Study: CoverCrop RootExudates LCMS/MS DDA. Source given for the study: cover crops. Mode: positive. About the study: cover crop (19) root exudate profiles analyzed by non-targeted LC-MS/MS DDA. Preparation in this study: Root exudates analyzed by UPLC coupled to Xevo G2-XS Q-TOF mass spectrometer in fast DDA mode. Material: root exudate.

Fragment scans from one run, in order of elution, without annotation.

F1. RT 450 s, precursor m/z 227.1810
61.0429 37
83.0869 64
100.1160 66
141.0700 53
142.0787 36
143.0861 46
143.1184 88
153.0644 37
156.0919 49
157.1016 48
165.0704 100
166.0775 78
167.0825 37
168.0639 54
181.1081 36
184.0893 38
212.0848 92
213.0610 51

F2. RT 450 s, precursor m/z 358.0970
121.1100 37
129.0224 100
143.0938 42
147.1127 32
189.0568 50
229.0883 32
248.2010 50
254.1554 30
267.1325 56
268.1090 30
271.1677 30
281.1502 45
282.1575 37
297.1083 34
297.1217 40
313.1874 31
313.2032 39
354.1831 33

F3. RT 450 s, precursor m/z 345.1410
93.0748 29
177.0986 16
189.0565 16
189.0868 46
189.0980 48
209.1320 20
211.0863 20
215.0746 20
219.0697 26
227.1444 16
229.0832 17
239.1434 33
245.0615 18
265.1609 28
281.1541 29
283.1729 20
305.1738 100
311.1705 21

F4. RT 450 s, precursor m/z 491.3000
153.0520 24
189.0642 27
208.0659 27
226.1428 33
277.1900 36
280.2111 68
280.2270 38
308.2736 40
346.2722 21
384.1860 26
416.1643 26
424.6910 23
429.2237 33
437.2216 28
455.2871 24
456.1871 23
473.2916 56
476.3036 100

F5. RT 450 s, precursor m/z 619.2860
227.1108 4
251.1716 3
321.1470 100
322.1491 12
413.1552 5
452.7041 3
537.1440 8
538.1414 3
602.4060 3

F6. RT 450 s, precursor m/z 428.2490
83.0907 6
100.1137 100
101.1158 8
104.0736 5
107.0912 7
109.0711 6
149.0214 12
173.1356 5
196.1080 5
233.1102 4
272.1771 6
318.0727 5
333.2531 4
346.2200 5
347.2217 8
378.2634 4
387.0960 5
428.2466 5

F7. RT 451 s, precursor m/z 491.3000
100.0552 25
113.0679 31
147.1105 39
157.1005 25
168.1380 24
169.1031 29
173.0950 32
211.1096 43
235.0723 30
280.2067 27
308.2534 27
333.1326 40
335.1807 37
347.2341 100
394.1413 57
446.0490 29
473.2749 50
476.3047 42

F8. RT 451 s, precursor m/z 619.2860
127.0399 9
229.0556 7
259.1284 13
285.1905 8
321.1460 100
321.1597 41
322.1559 15
336.1530 13
412.2963 7
501.2874 7
505.2187 7
529.3057 7
537.1263 9
537.1472 32
539.1422 12
572.8333 10
579.2654 8
601.3019 11

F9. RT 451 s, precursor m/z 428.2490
55.0547 10
83.0878 5
100.1131 100
160.0894 7
207.0642 17
212.1597 7
213.1325 6
295.1638 7
311.1730 6
330.3181 5
346.2039 11
346.2274 7
347.2299 9
387.0996 6
387.1667 23
389.1436 10
403.2224 6
428.2474 7

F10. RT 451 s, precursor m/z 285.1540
129.0711 11
131.0883 22
143.0838 15
145.1005 20
156.0903 12
157.1017 37
159.0798 9
171.0807 44
171.1171 11
175.0767 54
183.1165 10
185.0953 22
185.1327 13
189.0924 100
197.0977 22
203.1070 12
229.1227 31
267.1738 26

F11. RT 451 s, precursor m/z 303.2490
139.1232 100
140.1283 4
221.2019 61
222.1999 3

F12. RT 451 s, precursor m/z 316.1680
162.0977 32
163.0769 91
164.0756 51
164.0856 31
171.1146 35
175.1102 26
187.0864 28
189.0916 26
189.1285 29
203.0670 38
203.1075 67
204.1103 100
214.1327 71
218.1210 28
230.1264 39
256.1411 29
270.1969 31
299.1985 27

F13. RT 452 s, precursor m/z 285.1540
131.0818 18
142.0767 20
143.0846 21
145.1028 37
156.0962 20
157.0968 26
157.1055 25
159.0789 23
169.1041 28
171.0789 45
171.1147 14
175.0749 43
185.0967 37
185.1308 19
189.0921 100
211.1131 17
229.1235 34
267.1755 27

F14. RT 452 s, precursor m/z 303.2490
139.1230 100
140.1279 5
221.2017 65
222.2028 5

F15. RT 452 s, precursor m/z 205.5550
121.0300 22
128.0631 31
131.0819 16
149.0215 25
149.0329 22
163.0621 19
164.0614 100
165.0676 20
165.0742 28
178.0756 29
178.0881 17
179.0820 23
187.0738 31
188.0730 16
190.0807 40
191.0708 20
191.0832 81
192.0924 32

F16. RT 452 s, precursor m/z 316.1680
109.1025 17
110.1037 20
151.1115 28
161.0961 40
163.0772 100
164.0804 65
171.1197 20
197.0977 17
203.0736 22
203.1013 28
204.1098 60
213.1287 17
214.1277 26
215.1100 28
230.1268 22
256.1772 20
258.1576 24
298.1856 23

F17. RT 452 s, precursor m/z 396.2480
100.1134 5
110.0346 15
112.1097 18
112.1177 13
123.0397 5
140.1028 7
211.0909 4
227.1048 8
240.1959 100
241.2060 5
279.1737 4
297.1833 11
297.1945 11
309.1342 6
315.0896 4
355.1745 13
355.1910 6
378.2864 7

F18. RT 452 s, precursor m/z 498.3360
59.0499 21
115.0747 44
115.0836 51
117.0921 100
170.1161 16
175.1186 25
175.1368 77
202.1030 22
202.1498 38
207.0569 16
213.1362 21
297.6770 17
323.6693 23
333.1418 17
390.2987 28
397.8089 19
423.1534 23
457.1872 35

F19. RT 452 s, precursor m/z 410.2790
95.0936 79
143.0939 53
145.1028 44
182.0730 53
192.1413 38
280.2052 49
283.2130 52
286.1116 100
287.0314 57
288.0337 42
293.1122 44
296.1765 45
296.2634 52
299.1579 67
370.1663 50
371.1197 39
392.1856 65
397.2349 40

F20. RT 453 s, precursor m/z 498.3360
59.0501 19
102.1048 35
115.0758 100
115.0847 21
117.0911 36
173.1356 17
175.1273 15
176.1377 17
206.1632 16
225.1966 16
233.1710 15
243.1071 26
297.0472 17
381.1432 22
453.2101 18
453.2561 14
460.2888 16
482.7807 51

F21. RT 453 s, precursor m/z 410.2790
179.1110 41
234.1106 38
241.1224 57
246.0706 40
265.1225 42
280.2042 41
294.1278 41
313.1776 58
322.1233 52
323.1566 38
329.1753 80
369.1715 84
369.2060 54
370.3488 38
371.1275 92
371.1909 38
393.2454 60
397.2474 100

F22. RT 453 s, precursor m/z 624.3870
310.1704 18
310.1866 15
381.2056 22
393.2441 35
423.2641 48
494.2968 100
495.3128 23
562.3744 19
579.3732 32
579.3932 53
580.3962 19
589.3560 28
589.3752 55
590.3770 20
607.3737 49
607.3959 33
608.3870 45
624.3907 18

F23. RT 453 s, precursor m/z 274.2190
79.0574 29
91.0539 41
105.0755 31
120.0807 32
129.0804 44
145.0752 22
147.0794 24
159.1195 24
173.1004 21
175.1384 48
175.1469 27
216.1848 23
217.1634 29
232.1702 100
245.1963 28
246.1389 21
258.1275 26
260.1309 31

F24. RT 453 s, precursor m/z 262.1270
91.0518 15
105.0693 23
105.0755 13
107.0813 12
176.1138 17
178.9951 14
189.0775 30
191.0745 100
222.1895 15
232.1111 13
233.0957 20
234.1221 14
235.1267 14
235.1382 15
246.1297 14
247.1186 20
247.1406 26
248.1251 15

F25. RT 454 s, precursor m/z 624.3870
181.1315 13
310.1721 35
381.2526 14
382.2224 17
393.2482 23
395.2550 13
423.2643 24
466.3004 34
491.3192 21
494.2965 45
517.1678 17
562.3580 19
579.3923 100
580.3780 23
589.3662 54
590.3708 16
607.3827 89
608.3856 14

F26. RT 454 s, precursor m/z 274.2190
77.0342 29
91.0643 49
131.0883 33
133.1031 96
141.0750 29
143.0828 38
159.1196 32
173.1318 46
188.1495 38
190.1635 36
191.0781 31
203.1635 29
214.1555 30
225.1647 30
226.2634 34
232.1737 100
233.1726 54
260.1411 30

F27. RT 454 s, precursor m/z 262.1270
105.0667 55
123.0434 17
131.0836 40
131.0917 29
161.0966 24
163.0906 23
175.0623 33
183.0766 18
191.0757 100
191.0879 19
205.0882 40
232.1209 24
233.0903 19
246.1174 34
246.2249 22
247.1123 23
247.1301 19
248.1241 43

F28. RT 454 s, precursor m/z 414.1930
271.2162 3
272.0636 3
297.0366 5
301.0777 4
333.1041 100

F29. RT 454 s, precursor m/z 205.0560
91.0550 97
115.0521 52
116.0604 58
116.0705 24
128.0619 27
129.0678 31
131.0863 58
159.0831 73
163.0539 28
164.0576 35
164.0660 100
165.0709 20
177.0724 25
185.0667 16
187.0873 22
189.0695 23
190.0739 45
191.0766 18

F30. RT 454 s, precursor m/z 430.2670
100.1120 100
113.0986 7
141.1289 3
211.1549 3
219.1095 4
225.1248 7
231.9364 8
243.1117 3
253.0848 7
269.1877 3
317.0427 6
331.1141 7
346.3159 7
348.2646 4
349.0854 18
390.1129 6
401.7786 4
413.2446 4

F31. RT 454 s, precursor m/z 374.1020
181.1097 8
183.1237 14
185.1012 9
195.1172 21
196.1199 7
213.1291 13
216.1758 7
234.1304 9
251.1776 19
251.1908 12
269.1885 100
270.1910 25
270.2029 8
292.1191 12
311.1352 7
317.1325 10
356.1851 11
357.1918 8

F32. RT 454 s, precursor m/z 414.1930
174.9411 7
253.1590 5
269.1847 5
333.1040 100
354.1844 3
397.2707 3

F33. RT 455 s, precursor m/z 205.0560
91.0552 59
115.0577 100
116.0599 39
116.0658 24
128.0656 23
129.0694 33
131.0847 92
131.0925 26
159.0803 84
163.0566 22
164.0607 94
164.0698 38
176.0618 18
189.0693 20
190.0723 24
190.0819 34
191.0785 21
203.0820 19

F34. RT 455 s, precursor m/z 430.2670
83.0881 16
100.1112 100
100.1189 78
131.0845 6
139.1037 8
153.0800 6
257.2053 6
316.0435 6
317.0513 16
331.0997 6
349.0760 34
349.1159 6
377.2617 6
388.2244 13
389.1900 6
390.1008 12
413.1801 10
430.2648 8

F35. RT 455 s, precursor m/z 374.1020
113.0601 5
169.0733 16
181.1031 7
187.1151 8
192.0831 6
200.1292 10
213.1362 6
224.1106 6
251.1738 8
251.1838 23
255.8937 8
269.1918 100
293.2006 12
318.1606 6
333.1494 10
333.2301 7
334.1679 8
335.1632 6

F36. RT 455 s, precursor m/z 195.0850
152.0590 4
153.0697 11
165.0698 100
166.0735 11
167.0908 3
179.0861 18
180.0921 22
180.1019 6
181.1013 6

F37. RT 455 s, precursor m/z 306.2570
96.0463 22
108.0495 45
125.1076 100
126.1142 46
133.0986 19
153.0780 16
160.1122 70
164.1080 22
178.1327 32
188.1031 71
188.1211 16
197.0962 19
206.1161 46
233.1103 18
235.1546 20
249.1903 34
261.1387 32
279.1550 22

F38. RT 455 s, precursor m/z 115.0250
63.0218 8
65.0385 37
73.0055 15
74.0081 7
74.0128 34
75.0132 12
87.0190 8
89.0370 81
89.0414 100
90.0390 6
91.0136 6
113.0457 23

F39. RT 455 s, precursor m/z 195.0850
141.0701 3
152.0605 13
152.0695 5
153.0729 10
155.0860 3
165.0707 100
166.0702 3
166.0802 9
167.0851 13
179.0851 21
180.0938 24
181.0668 3
181.1011 5

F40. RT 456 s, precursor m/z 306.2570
83.0859 31
95.0830 20
96.0420 25
108.0426 43
110.0224 19
122.0661 18
125.1096 28
146.0812 16
178.1216 65
188.1040 58
188.1138 100
206.1123 20
224.1328 34
224.2108 29
261.1336 22
263.1288 28
265.1606 22
278.1577 18

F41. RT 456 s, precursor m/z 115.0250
61.0093 4
63.0275 11
65.0363 6
74.0195 4
75.0250 6
76.0302 4
87.0223 12
89.0403 100
90.0366 7
90.0430 13
99.0257 8
113.0442 6

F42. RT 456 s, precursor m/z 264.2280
132.0969 19
136.1150 21
149.0233 21
178.1567 25
191.0867 19
221.0928 22
221.1000 54
223.1164 25
235.1106 58
235.1195 25
236.1182 39
236.1313 36
248.0628 46
249.0903 27
249.1528 18
250.1352 100
250.1484 31
250.1591 26

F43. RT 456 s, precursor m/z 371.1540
125.0201 35
132.0892 84
149.0187 39
149.0261 60
193.0588 78
211.0981 38
219.0957 57
237.0695 38
240.1166 46
253.2113 45
263.2377 38
273.0305 37
280.0964 37
313.1848 41
315.0913 73
336.1503 39
336.1692 39
353.1693 100

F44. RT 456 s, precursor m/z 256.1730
130.0800 27
144.0474 21
172.0840 23
172.1172 22
173.1001 23
185.1155 100
185.1227 55
185.1337 32
186.1294 35
196.1210 28
198.1289 58
199.1385 100
200.1382 21
200.1505 51
211.1113 27
213.1487 38
238.1630 23
256.1738 38

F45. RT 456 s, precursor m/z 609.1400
129.1057 25
207.0652 37
229.0441 100
229.0581 16
259.1342 14
263.1877 18
267.1316 18
312.2032 17
331.2198 13
348.1933 13
355.0720 15
410.3440 13
413.1207 23
413.1364 20
435.1144 38
475.2098 18
477.2071 15
591.3396 13

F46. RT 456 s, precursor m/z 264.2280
149.0211 19
164.1723 13
178.1619 18
217.1006 11
219.1177 12
221.0888 14
221.1001 56
221.1197 12
235.1144 100
236.1207 23
236.1380 16
248.0645 36
249.0863 11
249.1224 11
249.1433 14
249.1570 27
250.1299 41
250.1411 54

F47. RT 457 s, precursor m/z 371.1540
107.0884 30
113.1115 28
115.0551 29
175.0463 28
181.0937 29
206.2053 44
219.0979 27
266.1761 30
268.2069 68
281.0635 28
291.1767 31
297.2031 30
309.0721 36
309.2084 34
330.2763 51
331.1709 37
331.2313 91
353.1833 100

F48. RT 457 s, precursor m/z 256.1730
179.0838 7
184.1079 11
184.1165 10
185.1216 100
186.1253 22
196.1207 7
197.1004 14
197.1371 7
198.1279 8
199.1322 30
199.1432 29
211.1223 7
212.1443 9
227.1877 8
238.1630 20
238.1732 7
241.0904 8
241.1935 7

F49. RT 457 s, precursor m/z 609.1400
143.0972 7
207.0714 8
229.0424 25
229.0528 31
230.0535 7
294.1806 9
297.1974 5
306.1562 6
339.2526 6
351.1599 13
395.0814 8
413.1249 44
414.1260 5
432.2949 6
435.0986 24
500.2516 12
569.2474 8
609.1490 100

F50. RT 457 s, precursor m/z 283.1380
128.0658 31
131.0911 30
157.1055 34
171.0804 39
175.0756 31
181.1035 96
185.1025 34
195.1197 88
207.1145 44
209.1266 35
213.0875 48
213.1037 41
223.1111 45
227.1042 45
227.1207 38
237.1597 32
239.1678 29
255.1741 100

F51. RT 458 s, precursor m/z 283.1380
131.0884 51
135.1179 79
167.0844 54
171.0831 100
175.0715 53
179.0856 43
180.0230 50
181.1004 68
185.0943 79
196.1191 42
208.1266 56
209.1344 55
212.1534 49
220.1337 47
223.1479 45
237.1689 62
241.0990 78
255.1749 81

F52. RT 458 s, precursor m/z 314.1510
159.1228 15
163.1125 20
169.0993 15
185.0974 36
187.1113 80
190.0887 13
199.1171 45
201.1283 17
211.1057 15
211.1145 16
211.1254 17
214.0932 25
223.1199 18
223.1570 13
226.0963 15
269.1883 100
269.2046 49
297.1895 64

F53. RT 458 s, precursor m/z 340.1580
197.0982 4
210.0960 3
236.1060 13
237.1166 5
254.1188 100
255.1241 13
308.1686 3
313.1818 4
322.1826 24

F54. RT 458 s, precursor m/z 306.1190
94.0737 4
245.1175 4
248.1134 5
260.1375 3
260.1482 4
263.1309 61
264.1335 10
265.1559 3
278.1545 100
279.1554 14
279.1713 4

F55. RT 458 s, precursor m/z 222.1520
92.0648 31
107.0894 100
121.1001 38
152.0593 36
155.0876 31
163.1119 34
165.0740 49
179.0854 74
192.0869 40
192.1102 48
194.1011 50
195.0791 33
205.0711 32
206.1060 45
207.0831 96
207.0927 57
207.1031 48
207.1116 50

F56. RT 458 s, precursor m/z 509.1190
119.0818 10
149.0249 16
149.0569 12
189.0630 20
206.0611 16
207.0625 18
229.0566 22
229.1527 13
263.0872 27
265.1055 100
279.1709 14
295.1789 16
312.2204 20
361.2283 25
403.3219 11
463.2278 15
491.3506 15
503.9343 11

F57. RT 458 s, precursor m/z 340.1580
197.1043 3
236.1067 9
237.1133 4
254.1166 100
255.1220 10
322.1811 15
323.1811 4

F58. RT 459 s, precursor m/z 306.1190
91.0591 6
119.0895 4
131.0936 6
143.0896 7
162.0927 4
198.1120 4
219.1369 5
232.1239 5
247.2006 4
260.1366 5
260.1443 17
260.1563 8
263.1298 88
264.1388 16
278.1532 100
279.1572 30
291.1259 17
291.1587 5

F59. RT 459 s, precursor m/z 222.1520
81.0691 30
96.9950 43
105.0678 22
107.0468 21
121.1068 43
135.1234 36
140.0642 59
145.1009 25
165.0706 100
166.1577 24
167.0806 22
177.1617 22
178.0837 31
180.0747 25
207.1033 24
208.0879 30
208.0981 31
220.1160 43

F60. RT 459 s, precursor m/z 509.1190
100.1172 7
149.0271 8
207.0646 19
227.1227 12
230.1168 12
247.1285 10
263.0862 19
265.1068 100
265.1205 19
266.1180 16
320.0754 10
334.2170 8
345.1563 7
411.2932 7
429.7614 11
467.2131 13
491.2447 10
491.2873 8

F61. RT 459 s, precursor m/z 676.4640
59.0493 6
117.0910 100
133.0821 7
157.1243 7
175.1005 7
175.1361 70
195.1233 13
233.1769 30
253.1615 7
282.1065 7
291.2191 10
335.2249 6
369.2478 15
378.1620 10
407.2981 7
509.1418 7
528.2725 8
539.3491 8

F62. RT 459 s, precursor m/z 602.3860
101.0611 58
171.0763 9
216.1227 9
217.1201 11
230.0526 16
271.1479 8
287.0293 9
287.0502 17
433.7559 19
478.7661 9
517.3149 11
522.3965 13
545.2404 15
567.2150 100
567.2402 51
568.2090 13
585.0872 12
602.3792 17

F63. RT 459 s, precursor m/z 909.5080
117.0940 3
523.7224 3
579.2057 2
589.0319 2
590.2960 3
691.7698 6
721.2922 2
779.1185 2
832.3019 3
849.1571 2
849.3735 2
854.9518 4
892.3486 2
893.2350 2
898.5762 2
901.4154 2
901.7094 2
909.5001 100

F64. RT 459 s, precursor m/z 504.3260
131.0697 25
133.0872 59
175.1090 28
201.1215 27
207.0629 88
263.0979 45
265.1074 71
267.1366 29
299.1803 34
357.1626 84
358.1694 24
411.1023 29
411.1156 41
413.2601 100
469.1479 59
486.3243 25
487.3180 27
504.3327 25

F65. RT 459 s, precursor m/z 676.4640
117.0896 100
117.0988 76
175.1335 86
176.1380 14
177.1184 15
183.0932 13
229.0508 25
233.1697 51
233.1877 26
267.1549 15
291.2297 16
311.2091 13
364.0540 17
379.1944 15
467.3573 15
574.2988 18
659.3342 14
676.4590 28

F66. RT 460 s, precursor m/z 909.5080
287.2095 5
392.7468 4
411.1481 5
536.2870 5
579.9113 15
639.0352 8
665.3939 7
667.5670 4
671.1470 6
753.2018 5
771.7631 6
827.9616 5
851.1401 5
865.4354 4
872.5004 6
892.2565 8
901.8804 5
909.4978 100

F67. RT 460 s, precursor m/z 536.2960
156.0558 5
257.0804 8
292.1880 100
293.1989 8
296.1610 6
323.2502 4
348.2155 43
349.2215 6
495.2790 4

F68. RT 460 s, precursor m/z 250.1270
79.0561 19
93.0781 22
105.0687 16
135.0797 25
207.0850 21
207.1089 32
220.1133 20
221.0927 31
221.1098 19
221.1212 30
222.1302 59
222.1577 26
234.1361 58
235.1299 88
235.1438 100
235.1562 29
236.0597 18
236.1391 31

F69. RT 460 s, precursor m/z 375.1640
159.0733 8
176.0674 12
176.0759 11
177.0746 10
177.0876 8
205.0744 8
217.2027 7
268.1718 8
270.1850 100
271.1878 14
283.1937 61
286.1801 45
287.1824 7
294.1767 9
334.1459 41
335.1408 9
335.1631 47
335.1879 15

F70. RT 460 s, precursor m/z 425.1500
109.1014 14
185.1067 17
227.1030 21
267.1479 29
286.1556 19
307.1474 18
307.1626 34
308.1696 22
345.1714 15
351.1461 100
352.1393 24
365.1807 31
367.1749 18
383.2492 15
384.1537 40
385.1375 28
385.1939 18
408.1970 16

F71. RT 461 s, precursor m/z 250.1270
105.0721 10
107.0811 12
107.0929 12
125.0065 9
142.0748 8
181.1066 9
192.0937 11
207.0796 10
207.1109 14
221.1222 13
221.1359 9
222.1039 10
222.1291 33
234.1292 16
235.1129 18
235.1357 100
236.1191 17
236.1298 9

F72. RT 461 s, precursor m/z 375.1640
176.0696 19
177.0806 6
205.0730 7
223.1365 7
231.0880 5
270.1864 100
271.1920 10
283.1855 14
283.1950 16
284.1959 13
286.1729 19
286.1833 48
314.1709 6
334.1331 11
334.1517 7
335.1555 14
335.1722 22
335.1961 5

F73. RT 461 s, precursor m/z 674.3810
89.0679 66
115.0764 17
129.0181 37
133.0912 27
177.1172 24
185.0754 49
229.0435 35
259.1581 22
313.1631 100
313.1727 41
314.1645 22
329.1833 15
331.1738 15
358.1818 16
371.2169 15
371.2430 18
441.1970 32
601.8304 26

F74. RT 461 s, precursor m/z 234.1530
105.0369 100
133.1067 54
134.8989 55
141.0640 73
163.0590 90
169.0983 41
174.1046 59
179.0872 77
188.1202 42
192.0989 58
193.0871 39
193.1090 49
203.0843 69
216.0361 44
217.1226 59
218.0995 46
219.0643 52
219.0771 70
